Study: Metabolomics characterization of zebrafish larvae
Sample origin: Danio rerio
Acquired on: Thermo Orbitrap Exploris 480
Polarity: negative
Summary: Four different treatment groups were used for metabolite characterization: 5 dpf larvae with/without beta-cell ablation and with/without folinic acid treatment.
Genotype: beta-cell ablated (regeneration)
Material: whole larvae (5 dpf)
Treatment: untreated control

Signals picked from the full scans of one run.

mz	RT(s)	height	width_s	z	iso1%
210.000	569	9.7e4	8	-	-
731.012	569	8.8e4	6	-	-
364.961	569	8.3e4	9	-	-
95.025	569	6.5e4	7	-	-
380.935	569	6.2e4	6	-	-
236.065	569	6.0e4	11	-	-
111.020	569	5.4e4	8	-	-
672.971	569	4.9e4	6	-	-
181.009	569	5.5e5	8	1	5
99.006	569	5.4e5	5	-	-
567.006	569	5.3e5	3	1	10
276.992	569	5.0e5	8	1	6
96.970	569	4.9e5	3	-	-
263.013	569	4.8e5	7	-	-
119.035	569	4.3e5	6	-	-
358.995	569	4.2e5	7	-	-
537.017	569	4.1e5	6	1	14
206.005	569	4.1e5	7	-	-
345.016	569	3.8e5	7	1	10
633.035	569	2.7e5	6	1	18
178.973	569	2.6e5	13	-	-
106.986	569	2.3e5	5	-	-
619.020	569	2.2e5	6	-	-
288.008	569	2.2e5	6	-	-
194.989	569	1.9e5	10	-	-
374.969	569	1.9e5	8	-	-
427.019	569	1.8e5	6	-	-
523.001	569	1.8e5	6	-	-
634.993	569	1.7e5	6	1	15
282.958	569	1.5e5	7	-	-
331.000	569	1.4e5	8	-	-
370.011	569	1.3e5	4	-	-
456.972	569	1.3e5	8	-	-
538.975	569	1.3e5	5	-	-
664.982	569	1.3e5	5	-	-
303.982	569	1.3e5	8	-	-
267.046	569	1.2e5	8	-	-
508.964	569	1.1e5	7	-	-
509.022	569	1.1e5	5	-	-
376.964	569	1.0e5	4	-	-
715.039	569	1.0e5	4	-	-
410.987	569	1.0e5	7	-	-
292.966	569	9.6e4	11	-	-
428.977	569	9.5e4	8	-	-
110.981	569	9.5e4	7	-	-
716.997	569	9.4e4	3	-	-
620.978	569	9.2e4	3	-	-
346.974	569	9.1e4	8	-	-
168.028	569	8.9e4	9	-	-
590.966	569	8.8e4	6	-	-
166.994	569	8.8e4	10	-	-
574.993	569	8.7e4	3	-	-
576.952	569	8.2e4	5	-	-
458.967	569	8.1e4	7	-	-
426.961	569	8.1e4	8	-	-
701.023	569	8.0e4	6	-	-
492.991	569	8.0e4	6	-	-
524.996	569	8.0e4	6	-	-
413.003	569	7.9e4	7	-	-
650.967	569	7.7e4	8	-	-
385.985	569	7.6e4	8	-	-
142.996	569	7.2e4	3	-	-
396.972	569	7.1e4	6	-	-
164.957	569	6.8e4	13	-	-
84.991	569	6.6e4	5	-	-
328.984	569	6.2e4	9	-	-
268.942	569	6.0e4	8	-	-
264.971	569	6.0e4	6	-	-
732.970	569	5.9e4	5	-	-
116.973	569	5.7e4	3	-	-
273.992	569	5.7e4	8	-	-
510.980	569	5.5e4	5	-	-
350.945	569	5.3e4	6	-	-
478.974	569	5.0e4	5	-	-
656.997	569	5.0e4	4	-	-
113.981	570	1.2e5	10	-	-
344.979	571	6.3e4	9	-	-
605.004	571	6.1e4	5	-	-
440.998	572	2.0e5	7	-	-
265.075	572	1.3e5	10	-	-
248.997	572	8.7e4	10	-	-
431.052	572	6.2e4	8	-	-
359.999	572	5.0e4	6	-	-
221.031	573	2.0e5	5	-	-
299.006	573	7.4e4	14	-	-
121.030	574	2.5e5	16	-	-
117.046	574	8.5e4	53	-	-
96.970	574	3.1e5	8	-	-
171.027	574	2.3e5	8	-	-
179.038	574	2.2e5	10	-	-
75.009	574	1.9e5	3	-	-
119.017	574	7.9e4	4	-	-
99.006	575	2.9e5	8	-	-
165.023	575	5.9e4	5	-	-
141.025	576	1.0e5	4	-	-
202.091	576	6.6e4	12	-	-
98.025	576	1.5e5	5	-	-
106.041	576	8.5e4	6	-	-
89.024	577	1.2e5	10	-	-
202.066	577	6.9e4	85	-	-
